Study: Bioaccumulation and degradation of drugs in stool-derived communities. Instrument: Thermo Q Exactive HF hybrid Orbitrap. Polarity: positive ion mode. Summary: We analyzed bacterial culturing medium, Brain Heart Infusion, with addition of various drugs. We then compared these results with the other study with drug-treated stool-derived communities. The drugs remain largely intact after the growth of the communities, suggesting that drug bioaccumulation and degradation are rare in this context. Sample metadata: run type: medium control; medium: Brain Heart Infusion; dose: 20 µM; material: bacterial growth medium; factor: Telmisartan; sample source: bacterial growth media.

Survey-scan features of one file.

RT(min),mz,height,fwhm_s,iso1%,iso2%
2.96,67.0546,3.6e5,2,-,-
2.97,85.0845,3.7e6,2,-,-
2.97,490.2145,3.3e6,2,23,-
2.97,138.1365,3.1e6,2,-,-
2.97,247.6580,2.8e6,4,-,-
2.97,372.2239,2.7e6,2,-,-
2.97,396.2367,2.2e6,3,40,-
2.97,70.0657,1.7e6,3,-,-
2.97,317.1932,1.7e6,3,-,-
2.97,313.1870,1.3e6,2,-,-
2.97,112.0759,1.1e6,2,-,-
2.97,92.1313,1.1e6,2,-,-
2.97,112.0872,1.0e6,4,-,-
2.97,611.8053,9.8e5,3,39,-
2.97,131.0836,9.4e5,2,-,-
2.97,191.0663,9.2e5,2,-,-
2.97,301.1871,8.0e5,2,-,-
2.97,220.0927,5.2e5,2,-,-
2.97,111.0920,5.0e5,2,-,-
2.97,108.0558,4.2e5,3,-,-
2.98,430.2412,3.4e6,2,21,-
2.98,257.2336,3.4e6,2,-,-
2.98,289.1871,2.8e6,3,-,-
2.98,494.3086,2.7e6,2,32,-
2.98,360.2243,1.5e6,5,-,-
2.98,609.2991,9.1e5,3,-,-
2.98,390.2348,7.3e5,2,-,-
2.98,431.2611,6.1e5,4,-,-
2.98,61.5384,5.0e5,2,-,-
2.98,98.0604,3.6e5,6,-,-
2.98,213.0983,2.7e6,4,-,-
2.98,72.0813,2.2e6,11,-,-
2.98,231.6228,1.3e6,1,-,-
2.98,411.2169,8.9e5,2,-,-
2.98,213.1346,5.1e5,3,-,-
2.98,120.6074,4.0e5,3,-,-
2.99,321.1405,3.7e6,2,15,-
2.99,391.1461,2.5e6,2,-,-
2.99,257.1245,1.8e6,4,-,-
2.99,391.2011,1.8e6,2,-,-
2.99,522.7643,1.6e6,2,57,-
2.99,285.1195,1.5e6,3,-,-
2.99,260.0532,1.2e6,2,-,-
2.99,347.2039,1.2e6,3,-,-
2.99,447.2565,9.7e5,4,-,-
2.99,558.3246,9.2e5,2,-,-
2.99,257.1790,8.8e5,2,-,-
2.99,493.1779,8.1e5,3,-,-
2.99,267.1565,7.5e5,2,-,-
2.99,402.2347,7.2e5,2,-,-
2.99,467.2910,6.3e5,2,-,-
2.99,64.0327,6.2e5,3,-,-
2.99,219.1472,5.0e5,2,-,-
2.99,633.3459,4.7e5,3,-,-
2.99,461.2727,4.3e5,2,-,-
2.99,64.0337,3.7e5,2,-,-
3.00,319.1977,2.6e6,3,17,-
3.00,318.1298,2.0e6,3,-,-
3.00,388.2920,1.7e6,4,23,-
3.00,219.1340,1.6e6,2,-,-
3.00,222.6558,1.6e6,5,-,-
3.00,662.8235,1.5e6,3,85,-
3.00,416.2981,1.5e6,3,23,-
3.00,375.1989,1.4e6,2,-,-
3.00,657.3286,1.2e6,2,60,-
3.00,416.2257,1.2e6,3,-,-
3.00,314.1461,1.1e6,2,-,-
3.00,249.0718,7.5e5,2,-,-
3.00,477.7513,7.4e5,3,-,-
3.00,406.1572,6.0e5,2,-,-
3.00,695.3410,6.0e5,3,107,-
3.00,287.1483,5.1e5,3,-,-
3.00,340.1980,4.8e5,2,-,-
3.00,344.7218,4.5e5,2,-,-
3.00,358.2089,4.2e5,2,-,-
3.00,587.2934,4.1e5,2,-,-
3.00,443.2618,3.6e5,2,-,-
3.00,318.1773,3.4e5,4,-,-
3.00,347.1929,3.7e6,2,-,-
3.00,208.6528,3.4e6,3,22,-
3.00,266.1788,2.7e6,2,30,-
3.00,251.1666,2.0e6,3,-,-
3.00,319.1615,2.0e6,3,15,-
3.00,194.6497,1.6e6,4,-,-
3.00,473.2725,1.3e6,2,22,-
3.00,221.0769,1.3e6,2,-,-
3.00,578.7960,1.1e6,2,64,-
3.00,662.3183,1.0e6,2,-,-
3.00,230.1682,8.4e5,2,-,-
3.00,226.0824,7.2e5,2,-,-
3.00,588.2924,7.0e5,2,-,-
3.00,445.3137,6.9e5,3,-,-
3.00,291.1741,6.1e5,2,-,-
3.00,376.1462,6.0e5,3,-,-
3.00,418.2297,5.7e5,2,-,-
3.00,457.7755,4.4e5,2,-,-
3.00,520.2429,3.9e5,2,-,-
3.01,270.1198,3.1e6,2,-,-
3.01,333.1884,1.8e6,3,-,-
3.01,294.1483,1.4e6,2,-,-
3.01,489.2666,1.2e6,3,30,-
3.01,163.1078,1.1e6,2,-,-
3.01,523.7530,9.5e5,3,57,-
3.01,244.1717,7.4e5,2,-,-
3.01,233.1246,7.2e5,4,-,-
3.01,287.2443,6.4e5,3,-,-
3.01,349.2071,6.2e5,3,-,-
3.01,429.2463,5.4e5,2,-,-
3.01,322.1546,5.3e5,2,-,-
3.01,225.6449,5.2e5,3,-,-
3.01,408.2093,4.6e5,5,-,-
3.01,80.0499,4.6e5,6,-,-
3.01,459.3293,4.4e5,3,-,-
3.01,311.6872,4.0e5,3,-,-
3.01,211.6418,3.9e5,3,-,-
3.01,342.1410,3.9e5,2,-,-
3.01,327.2211,3.5e5,2,-,-
3.02,377.1306,4.2e6,2,14,-
3.02,338.5129,2.0e6,3,55,-
3.02,649.8196,1.8e6,2,59,-
3.02,361.1831,1.7e6,3,-,-
3.02,277.1507,1.4e6,2,-,-
3.02,215.6481,1.2e6,3,-,-
3.02,467.7414,1.2e6,2,65,-
3.02,346.2087,1.1e6,4,-,-
3.02,654.3579,8.9e5,2,-,-
3.02,473.3449,7.7e5,2,-,-
3.02,405.2103,7.1e5,2,-,-
3.02,287.6726,5.4e5,3,-,-
3.02,279.6773,5.4e5,3,-,-
3.02,525.3156,5.0e5,3,34,-
3.02,244.1238,4.6e5,2,-,-
3.02,323.2002,4.2e5,3,-,-
3.02,434.2381,3.7e5,2,-,-
3.02,256.6447,3.7e5,3,-,-
3.02,205.1185,1.4e6,3,-,-
3.02,377.2033,1.0e6,3,-,-
3.02,526.7730,8.7e5,2,57,-
3.02,409.7351,7.5e5,2,31,-
3.02,618.3093,6.7e5,3,-,-
3.02,237.1759,6.0e5,2,32,-
3.02,363.1991,6.0e5,2,-,-
3.02,374.2149,5.5e5,5,-,-
3.02,315.6878,4.8e5,3,-,-
3.02,406.2186,4.2e5,3,-,-
3.02,448.2405,3.9e5,3,-,-
3.02,459.2562,3.8e5,3,-,-
3.02,411.2465,3.2e5,2,-,-
3.03,591.2941,4.3e6,3,58,-
3.03,387.7127,2.3e6,3,38,-
3.03,199.1317,1.6e6,3,22,-
3.03,201.6449,1.5e6,3,18,-
3.03,404.2271,1.4e6,3,-,-
3.03,551.2313,1.4e6,2,-,-
3.03,271.1039,1.2e6,3,-,-
3.03,376.2192,1.1e6,4,-,-
3.03,213.2075,1.0e6,4,-,-
3.03,252.1628,9.5e5,2,-,-
3.03,414.2170,8.5e5,3,50,-
3.03,360.1992,8.1e5,3,-,-
3.03,402.2825,7.7e5,2,-,-
3.03,273.1738,7.1e5,3,33,-
3.03,287.1772,6.9e5,3,49,-
3.03,489.1152,6.0e5,2,-,-
3.03,298.6852,5.1e5,2,-,-
3.03,803.3780,4.4e5,2,-,-
3.03,542.7729,3.8e5,2,-,-
3.03,325.1669,3.6e5,2,-,-
3.03,321.2085,3.6e5,4,-,-
3.03,390.2105,3.6e5,4,-,-
3.03,382.8879,3.5e5,3,-,-
3.03,373.6828,3.4e5,2,-,-
3.03,489.2250,3.4e5,3,-,-
3.03,206.1269,3.4e5,2,-,-
3.03,371.1676,3.2e5,2,-,-
3.04,289.1620,3.5e6,3,14,27
3.04,290.1460,3.4e6,2,-,-
3.04,518.2654,2.4e6,3,54,-
3.04,335.1928,1.5e6,2,-,-
3.04,374.2765,1.4e6,3,20,-
3.04,325.1477,1.3e6,2,35,-
3.04,295.1503,1.1e6,3,17,-
3.04,237.1635,1.0e6,4,-,-
3.04,332.1931,1.0e6,3,-,-
3.04,187.6418,9.4e5,3,-,-
3.04,432.2201,8.7e5,2,28,37
3.04,383.2403,7.6e5,4,-,-
3.04,391.1939,6.9e5,2,-,-
3.04,307.2053,6.4e5,2,-,-
3.04,319.1727,6.3e5,2,-,-
3.04,272.6822,5.1e5,4,-,-
3.04,366.2127,5.1e5,2,-,-
3.04,294.6767,3.9e5,3,-,-
3.04,292.1633,3.8e5,2,-,-
3.04,278.6821,3.6e5,2,-,-
3.04,230.1557,3.6e5,3,-,-
3.04,244.1588,3.2e5,3,-,-
3.04,404.2140,4.0e6,2,16,-
3.04,517.3349,3.2e6,3,23,-
3.04,362.2037,2.0e6,3,-,-
